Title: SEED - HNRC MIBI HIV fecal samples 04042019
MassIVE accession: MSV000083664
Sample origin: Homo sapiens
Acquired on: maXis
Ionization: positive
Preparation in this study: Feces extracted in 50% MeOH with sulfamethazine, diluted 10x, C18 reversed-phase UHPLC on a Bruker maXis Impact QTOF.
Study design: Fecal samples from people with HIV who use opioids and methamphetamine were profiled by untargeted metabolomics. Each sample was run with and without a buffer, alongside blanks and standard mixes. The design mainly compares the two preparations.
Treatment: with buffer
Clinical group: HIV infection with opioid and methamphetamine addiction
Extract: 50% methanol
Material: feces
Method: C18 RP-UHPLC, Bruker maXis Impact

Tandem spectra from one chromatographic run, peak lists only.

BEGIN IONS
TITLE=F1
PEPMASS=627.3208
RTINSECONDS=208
89.0599 8
133.0864 7
541.0145 11
542.0074 11
560.0201 8
569.3105 45
570.3183 19
622.0276 10
623.0333 11
624.0320 146
625.0367 37
627.3203 999
END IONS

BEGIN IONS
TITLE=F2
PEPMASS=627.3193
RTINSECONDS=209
129.1027 57
417.9796 36
477.9966 41
542.0117 53
560.0150 37
569.3247 54
623.0251 42
624.0347 682
625.0348 184
627.3209 999
END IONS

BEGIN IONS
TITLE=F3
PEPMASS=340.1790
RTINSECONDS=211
89.0626 780
177.1129 278
251.0803 327
323.1201 324
337.6708 268
340.1772 999
END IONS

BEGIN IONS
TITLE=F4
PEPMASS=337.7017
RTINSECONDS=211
89.0633 528
133.0882 999
152.0718 427
227.1046 629
315.1585 746
END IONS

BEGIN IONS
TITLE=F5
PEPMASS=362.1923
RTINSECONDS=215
89.0615 634
133.0871 549
162.0695 128
177.1131 135
362.1902 999
END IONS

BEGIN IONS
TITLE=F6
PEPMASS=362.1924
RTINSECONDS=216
89.0610 999
133.0882 797
177.1126 663
362.1952 793
END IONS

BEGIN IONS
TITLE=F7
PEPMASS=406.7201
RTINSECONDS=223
89.0603 272
103.0402 70
133.0862 244
134.0898 85
177.1124 143
404.2172 80
406.7182 999
END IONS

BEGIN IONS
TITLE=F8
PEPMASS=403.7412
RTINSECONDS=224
73.0305 252
80.0574 82
87.0444 116
89.0619 999
102.0698 134
133.0872 691
134.0947 127
144.0774 243
166.0909 106
177.1137 540
221.1432 110
391.2021 76
END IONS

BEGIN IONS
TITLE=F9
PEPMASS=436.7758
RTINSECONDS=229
73.0305 126
80.0560 64
89.0611 999
102.0697 159
124.0808 206
131.0711 93
133.0868 865
134.0911 100
146.0947 91
155.1019 44
177.1134 348
199.0156 93
435.2169 117
END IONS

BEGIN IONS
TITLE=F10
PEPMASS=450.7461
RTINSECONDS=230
87.0445 47
89.0618 419
133.0872 471
144.0790 159
166.0935 34
177.1132 259
221.1376 70
375.2019 43
419.2241 33
435.2257 43
437.2401 32
447.7335 40
448.2359 43
450.7455 999
END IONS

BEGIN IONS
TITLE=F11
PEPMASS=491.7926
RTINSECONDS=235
73.0304 64
80.0564 68
87.0465 107
89.0613 738
102.0685 61
124.0812 83
133.0875 999
134.0906 66
144.0784 200
155.1003 50
166.0917 59
177.1136 475
178.1169 57
221.1384 115
END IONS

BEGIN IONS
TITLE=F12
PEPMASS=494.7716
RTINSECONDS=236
89.0606 108
103.9594 25
133.0874 230
134.0913 38
144.0774 30
145.0786 23
166.0909 45
177.1130 146
188.1041 35
221.1375 52
287.1502 23
435.2159 25
491.7670 24
494.7715 999
END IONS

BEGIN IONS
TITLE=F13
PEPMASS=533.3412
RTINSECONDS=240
80.0572 53
89.0610 654
102.0698 130
124.0823 86
131.0710 55
133.0877 999
134.0883 51
144.0784 236
155.1013 106
166.0921 102
175.0985 55
177.1131 483
188.1041 62
221.1395 147
END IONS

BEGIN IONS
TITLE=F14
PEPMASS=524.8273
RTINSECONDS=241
73.0310 77
80.0544 77
89.0613 843
90.0654 59
102.0683 167
124.0824 185
131.0709 53
133.0873 999
144.0754 106
146.0959 61
155.0996 85
166.0925 66
177.1137 524
523.2737 55
END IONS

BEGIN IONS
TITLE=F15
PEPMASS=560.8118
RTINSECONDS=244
73.0328 44
89.0618 309
102.0690 186
120.0803 47
131.0780 40
133.0871 535
144.0767 138
155.1006 61
166.0921 59
177.1127 209
221.1353 76
305.1572 48
560.8132 999
END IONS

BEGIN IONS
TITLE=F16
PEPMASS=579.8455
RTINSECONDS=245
87.0480 89
89.0612 687
90.0645 49
102.0692 73
124.0826 108
133.0875 999
134.0903 46
144.0781 343
155.0996 74
166.0925 197
177.1136 560
188.1059 74
210.1157 50
221.1396 103
END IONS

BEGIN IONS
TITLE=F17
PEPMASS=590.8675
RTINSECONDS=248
89.0607 177
102.0692 31
124.0808 47
133.0865 254
144.0784 28
177.1138 79
221.1402 43
343.1676 705
344.1741 999
345.1804 223
466.2351 28
468.2491 263
469.2583 160
470.2621 87
END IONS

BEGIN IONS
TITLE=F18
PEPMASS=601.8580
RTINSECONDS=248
89.0614 509
102.0713 64
124.0817 141
131.0714 114
133.0874 999
134.0898 86
144.0774 244
155.0990 62
166.0925 172
175.0989 59
177.1129 634
188.1029 62
210.1159 73
221.1393 185
END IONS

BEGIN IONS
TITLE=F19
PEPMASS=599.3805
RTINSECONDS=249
89.0610 106
133.0878 165
166.0891 72
177.1144 104
221.1398 34
345.1825 243
346.1853 332
347.1862 58
470.2673 267
471.2687 839
472.2687 150
595.3458 49
596.3510 999
597.3547 354
END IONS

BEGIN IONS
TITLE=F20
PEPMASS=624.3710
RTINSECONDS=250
393.9715 24
455.9870 20
475.9936 24
477.9899 44
540.0056 116
558.0162 37
622.0287 999
END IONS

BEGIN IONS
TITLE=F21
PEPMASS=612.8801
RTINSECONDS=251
89.0607 326
102.0707 172
124.0841 136
133.0860 489
148.0749 189
177.1126 158
190.0838 394
202.0855 543
281.1655 209
315.1722 250
327.1702 399
345.1842 140
367.1636 326
492.2484 999
END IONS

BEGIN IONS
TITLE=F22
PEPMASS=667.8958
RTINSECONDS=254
89.0609 591
124.0810 245
133.0860 999
136.0756 180
144.0791 337
166.0943 153
177.1134 806
178.1160 151
210.1175 149
221.1387 554
243.1536 184
345.2071 144
622.0282 344
END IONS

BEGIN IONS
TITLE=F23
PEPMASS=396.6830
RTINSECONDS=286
91.0562 229
98.0069 999
100.0764 98
116.0177 322
117.0702 95
127.0513 577
131.0861 97
156.0484 189
187.0913 119
197.0926 212
214.1190 238
260.1081 138
304.1446 157
361.1899 217
END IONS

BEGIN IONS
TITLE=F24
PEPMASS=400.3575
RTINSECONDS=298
398.3428 586
400.3574 999
END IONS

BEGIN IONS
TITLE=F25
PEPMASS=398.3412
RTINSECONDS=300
80.9529 53
398.3420 999
END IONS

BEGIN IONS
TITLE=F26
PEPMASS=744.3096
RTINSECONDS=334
69.0368 57
113.0610 482
138.0936 45
214.9971 69
271.0901 63
288.1169 276
289.1175 76
352.0818 332
437.1717 166
571.2383 100
588.2659 999
589.2711 344
590.2683 178
597.2109 48
END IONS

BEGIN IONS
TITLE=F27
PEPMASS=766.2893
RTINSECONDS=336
610.2589 57
611.2491 48
766.2900 999
END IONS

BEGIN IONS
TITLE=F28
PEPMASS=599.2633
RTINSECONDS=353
142.9403 179
311.1277 999
312.1303 174
313.1230 78
329.1359 38
599.2618 57
END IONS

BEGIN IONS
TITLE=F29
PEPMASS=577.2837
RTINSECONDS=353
142.9393 218
160.9556 35
311.1281 999
312.1277 133
313.1224 43
329.1319 69
END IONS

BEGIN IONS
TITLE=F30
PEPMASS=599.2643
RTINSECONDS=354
142.9393 125
144.9377 26
311.1271 999
312.1304 176
313.1273 86
314.1333 26
329.1384 40
599.2568 72
END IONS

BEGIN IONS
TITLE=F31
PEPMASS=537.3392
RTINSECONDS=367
537.2477 26
537.3392 999
END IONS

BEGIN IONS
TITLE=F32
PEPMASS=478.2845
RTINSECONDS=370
89.0611 87
133.0870 120
147.0822 55
166.0913 34
191.1087 35
261.1328 54
305.1579 59
349.1849 56
393.2106 81
437.2358 118
451.2327 49
475.2745 55
475.7766 33
478.2834 999
END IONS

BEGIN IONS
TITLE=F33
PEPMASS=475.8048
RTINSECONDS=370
89.0614 522
133.0872 999
147.0821 511
173.0976 142
177.1140 351
191.1071 233
261.1328 291
305.1566 338
349.1847 422
393.2095 453
407.2010 185
437.2379 535
451.2310 250
465.2473 197
END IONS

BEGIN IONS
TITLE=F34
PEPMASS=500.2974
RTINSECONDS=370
89.0611 84
133.0875 101
144.0780 45
147.0820 50
177.1131 60
305.1594 44
349.1834 55
393.2104 58
437.2359 86
451.2302 33
481.2623 99
495.2563 61
497.2868 51
500.2965 999
END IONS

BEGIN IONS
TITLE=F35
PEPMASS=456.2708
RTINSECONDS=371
89.0611 153
133.0878 99
147.0819 100
177.1131 48
191.1087 46
261.1328 60
305.1588 126
349.1823 58
393.2117 115
437.2358 69
451.2305 83
453.2600 80
453.7646 58
456.2691 999
END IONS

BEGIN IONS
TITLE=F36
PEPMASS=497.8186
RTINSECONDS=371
89.0614 738
133.0876 999
144.0781 211
147.0812 400
177.1125 437
191.1079 241
261.1311 181
305.1589 237
349.1836 379
393.2086 343
437.2369 615
451.2306 266
481.2627 591
495.2558 350
END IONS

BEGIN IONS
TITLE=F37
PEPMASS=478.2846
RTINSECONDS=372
89.0621 99
133.0872 103
147.0820 71
177.1140 42
191.1062 34
261.1347 37
305.1557 63
349.1856 54
377.1923 31
393.2099 91
437.2365 110
451.2303 42
475.2773 38
478.2824 999
END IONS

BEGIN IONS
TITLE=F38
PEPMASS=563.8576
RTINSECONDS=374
89.0610 32
133.0872 55
177.1127 25
294.2046 999
295.2077 149
481.2622 20
525.2885 28
END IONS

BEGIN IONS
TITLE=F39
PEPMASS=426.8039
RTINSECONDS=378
90.0567 404
241.1491 166
259.1595 156
266.1801 520
284.1905 705
285.1929 136
302.2010 710
303.2057 136
310.1707 639
311.1724 134
320.2127 130
328.1801 999
329.1833 191
346.1920 202
END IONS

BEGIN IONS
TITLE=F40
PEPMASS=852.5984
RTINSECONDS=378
272.2227 23
310.1694 80
316.1872 999
328.1811 141
329.1834 24
346.1924 39
399.2178 64
537.3948 46
581.3837 685
582.3869 236
583.3874 49
599.3943 37
757.4703 91
758.4731 36
END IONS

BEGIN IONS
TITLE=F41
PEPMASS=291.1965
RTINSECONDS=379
128.0039 116
142.9904 79
146.0131 100
223.1401 213
235.0617 112
241.1497 310
243.1626 210
254.2137 98
259.1595 348
266.1800 799
267.1848 79
282.1728 109
284.1906 999
285.1942 199
END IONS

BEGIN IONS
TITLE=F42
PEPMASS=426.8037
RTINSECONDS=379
90.0565 488
223.1380 122
241.1482 125
259.1596 160
266.1797 613
284.1909 867
302.2014 724
310.1695 602
311.1725 125
320.2112 118
328.1803 999
329.1832 178
346.1915 211
399.2167 107
END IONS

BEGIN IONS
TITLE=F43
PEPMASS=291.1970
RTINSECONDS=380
95.0862 137
112.0374 103
146.0143 124
217.0494 125
223.1401 256
235.0631 112
241.1499 337
259.1614 201
261.1717 144
266.1802 943
267.1837 102
282.1755 167
284.1907 999
285.1949 153
END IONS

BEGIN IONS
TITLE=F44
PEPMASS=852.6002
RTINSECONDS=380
272.2220 25
310.1705 64
311.1290 30
316.1870 999
328.1810 122
346.1918 33
399.2192 49
537.3943 36
581.3842 599
582.3867 213
583.3893 44
599.3940 29
757.4695 113
758.4749 43
END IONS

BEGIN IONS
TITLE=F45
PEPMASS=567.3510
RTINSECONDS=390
567.2480 29
567.3506 999
END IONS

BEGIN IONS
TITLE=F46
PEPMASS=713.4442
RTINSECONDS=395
133.0871 5
713.4440 999
END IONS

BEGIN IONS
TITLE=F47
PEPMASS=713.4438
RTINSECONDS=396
713.4442 999
END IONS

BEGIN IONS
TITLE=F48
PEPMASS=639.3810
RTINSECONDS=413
313.2789 487
637.3717 999
END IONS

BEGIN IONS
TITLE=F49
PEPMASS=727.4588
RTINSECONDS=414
724.3693 13
727.4606 999
END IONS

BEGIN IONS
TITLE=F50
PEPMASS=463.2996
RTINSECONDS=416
127.0376 18
337.1664 39
397.2466 14
460.2672 24
463.3030 999
END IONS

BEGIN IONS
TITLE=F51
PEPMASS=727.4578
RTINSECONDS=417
133.0882 14
727.4603 999
END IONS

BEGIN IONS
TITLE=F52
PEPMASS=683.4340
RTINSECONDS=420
683.1878 5
683.2946 8
683.4345 999
END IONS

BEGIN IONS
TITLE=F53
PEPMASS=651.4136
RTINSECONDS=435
89.0618 74
133.0893 165
177.1162 74
343.2314 67
651.4100 999
END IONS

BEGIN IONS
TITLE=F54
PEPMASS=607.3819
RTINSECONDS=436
89.0612 120
133.0885 128
144.0785 43
177.1140 93
604.3705 52
607.3835 999
END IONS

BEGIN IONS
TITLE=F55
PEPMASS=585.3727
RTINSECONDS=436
89.0626 63
109.1052 31
133.0868 54
144.0780 51
177.1123 57
221.1369 63
558.0148 72
582.3706 57
585.3727 999
END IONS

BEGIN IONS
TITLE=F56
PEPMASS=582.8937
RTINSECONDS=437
89.0616 210
128.9502 163
133.0877 452
144.0759 128
177.1158 175
188.1037 103
581.3648 999
END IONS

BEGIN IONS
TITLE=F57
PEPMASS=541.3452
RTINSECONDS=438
89.0626 37
128.9559 32
133.0870 78
144.0777 46
538.3383 94
539.3536 39
541.3453 999
END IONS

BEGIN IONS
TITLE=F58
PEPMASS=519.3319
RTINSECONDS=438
89.0612 125
128.9555 45
132.9901 49
133.0865 74
144.0777 65
177.1099 63
517.3738 52
519.3307 999
END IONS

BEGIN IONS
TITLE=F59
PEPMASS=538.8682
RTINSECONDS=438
89.0610 234
133.0868 378
177.1117 255
188.1066 115
537.3408 999
END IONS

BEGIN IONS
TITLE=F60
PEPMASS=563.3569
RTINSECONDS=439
133.0860 140
166.0896 48
177.1160 50
563.3590 999
END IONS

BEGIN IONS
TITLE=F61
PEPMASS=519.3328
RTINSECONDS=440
128.9541 54
133.0884 75
144.0775 102
519.3320 999
END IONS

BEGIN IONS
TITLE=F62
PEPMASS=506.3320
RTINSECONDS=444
208.0428 48
488.3181 999
489.3269 457
490.3273 165
END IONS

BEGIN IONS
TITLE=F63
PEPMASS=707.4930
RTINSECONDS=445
184.0734 209
644.0123 87
707.4928 999
END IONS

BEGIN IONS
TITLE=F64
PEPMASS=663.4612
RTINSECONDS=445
89.0611 34
128.9532 48
663.4617 999
END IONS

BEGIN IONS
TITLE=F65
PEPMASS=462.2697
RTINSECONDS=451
128.9577 31
193.0377 17
208.0431 364
209.0282 49
209.0460 63
416.2583 44
444.2581 656
445.2594 177
446.2601 64
448.2796 18
462.2678 999
END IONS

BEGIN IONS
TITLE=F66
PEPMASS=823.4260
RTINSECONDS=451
277.2122 14
405.3092 10
560.5082 11
646.4082 14
667.4106 10
668.3860 18
823.4295 999
END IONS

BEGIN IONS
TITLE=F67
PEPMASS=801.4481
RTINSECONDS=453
69.0364 64
113.0605 254
120.0809 45
164.1087 53
227.0530 42
252.1971 34
254.2130 999
255.2155 197
409.2151 53
494.3076 38
645.4037 575
646.4071 333
647.4072 87
648.4073 35
END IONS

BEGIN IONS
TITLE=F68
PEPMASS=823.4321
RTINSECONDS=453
667.3970 19
693.3759 27
821.9236 22
823.4279 999
END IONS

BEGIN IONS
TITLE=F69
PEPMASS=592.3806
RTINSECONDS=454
89.0620 76
133.0862 69
592.3781 999
END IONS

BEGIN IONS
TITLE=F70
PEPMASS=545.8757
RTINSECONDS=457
128.9544 579
133.0856 999
144.0776 792
494.0071 538
525.2857 491
END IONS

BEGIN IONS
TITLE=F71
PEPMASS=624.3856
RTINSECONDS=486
393.9718 30
455.9901 22
475.9931 27
477.9898 39
540.0066 116
558.0170 37
622.0285 999
END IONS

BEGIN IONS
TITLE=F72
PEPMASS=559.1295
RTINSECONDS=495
128.9572 97
223.0641 119
227.0432 160
281.0549 82
287.0058 71
299.0621 64
301.0614 137
301.2125 271
302.2218 136
355.0674 155
356.0766 71
357.0697 225
358.0666 80
559.1293 999
END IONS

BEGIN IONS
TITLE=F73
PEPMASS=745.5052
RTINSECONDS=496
102.0676 21
308.2929 26
745.5092 999
END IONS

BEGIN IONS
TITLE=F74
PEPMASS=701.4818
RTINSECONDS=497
128.9557 13
184.0744 21
701.4843 999
END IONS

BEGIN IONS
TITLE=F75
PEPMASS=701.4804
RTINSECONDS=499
89.0621 36
117.0930 37
133.0863 44
184.0728 51
697.9323 37
701.4800 999
END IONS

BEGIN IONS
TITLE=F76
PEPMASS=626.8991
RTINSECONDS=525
254.2124 58
525.3272 42
542.0071 131
623.0295 417
624.0336 999
625.0409 180
625.3931 536
626.8984 379
END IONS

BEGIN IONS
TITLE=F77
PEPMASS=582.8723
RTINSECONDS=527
184.8929 46
254.2184 47
354.0825 67
480.7921 86
581.3688 525
582.8704 999
END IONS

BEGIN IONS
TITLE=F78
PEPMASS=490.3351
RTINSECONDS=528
128.9530 24
208.0430 131
209.0478 27
472.3238 999
473.3290 416
474.3299 113
475.3221 24
490.3289 29
END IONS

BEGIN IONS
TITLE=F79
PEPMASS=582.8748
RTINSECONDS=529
298.2451 49
558.0159 153
581.3636 664
582.8712 999
END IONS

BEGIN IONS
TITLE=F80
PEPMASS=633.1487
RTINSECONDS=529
223.0623 67
224.0663 37
225.0599 60
227.0484 29
267.0030 35
287.0116 38
300.0682 59
301.0612 54
355.0733 87
356.0674 48
357.0686 145
358.0683 49
373.0959 41
633.1490 999
END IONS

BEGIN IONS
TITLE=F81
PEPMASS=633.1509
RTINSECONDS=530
223.0636 115
225.0533 53
226.0446 48
281.0541 47
285.0101 74
299.0634 62
301.0580 55
329.2409 61
355.0687 99
356.0663 59
357.0668 197
358.0657 46
361.0298 50
633.1498 999
END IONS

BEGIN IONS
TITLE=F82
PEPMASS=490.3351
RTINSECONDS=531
184.8915 51
208.0422 150
472.3253 999
473.3277 475
474.3353 74
490.3385 48
END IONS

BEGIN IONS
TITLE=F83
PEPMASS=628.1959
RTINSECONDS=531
223.0670 555
225.0422 254
266.9995 277
281.0518 191
285.0110 470
286.0113 236
299.0650 494
355.0712 999
356.0707 338
357.0683 177
359.0276 184
371.1036 204
625.3911 550
626.3949 237
END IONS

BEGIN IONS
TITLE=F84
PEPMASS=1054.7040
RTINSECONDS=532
254.2133 65
255.2145 19
298.2407 20
299.2483 27
1033.7130 32
1034.7241 28
1054.6986 999
END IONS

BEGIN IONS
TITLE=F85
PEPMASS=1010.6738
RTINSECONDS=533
146.0957 12
254.2139 27
255.2124 28
298.2368 11
989.7047 13
990.7027 12
1010.6741 999
END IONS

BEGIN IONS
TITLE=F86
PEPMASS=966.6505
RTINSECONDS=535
254.2117 25
255.2217 10
298.2365 7
763.4985 10
945.6646 11
946.6675 13
964.6856 6
966.6470 999
END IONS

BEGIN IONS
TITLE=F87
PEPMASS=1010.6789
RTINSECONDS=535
133.0892 22
254.2108 56
989.6943 22
1010.6765 999
END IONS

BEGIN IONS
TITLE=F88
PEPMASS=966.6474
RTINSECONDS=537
254.2130 39
255.2144 11
298.2348 19
945.6724 12
946.6954 14
966.6495 999
END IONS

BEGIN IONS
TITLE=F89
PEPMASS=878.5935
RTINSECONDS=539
133.0881 7
254.2122 17
255.2135 20
256.2213 5
298.2459 6
857.6165 7
858.6132 7
878.5958 999
END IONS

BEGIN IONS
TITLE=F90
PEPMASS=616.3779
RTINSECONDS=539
184.8925 116
289.9459 141
331.9533 148
349.9667 85
351.9571 83
393.9694 228
413.9757 121
415.9713 114
455.9842 209
475.9938 307
477.9900 364
540.0089 927
558.0225 279
616.3689 999
END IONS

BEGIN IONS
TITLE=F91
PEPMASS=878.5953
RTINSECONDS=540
124.0853 5
254.2141 16
255.2142 13
298.2393 7
857.6180 9
859.6079 6
878.5959 999
END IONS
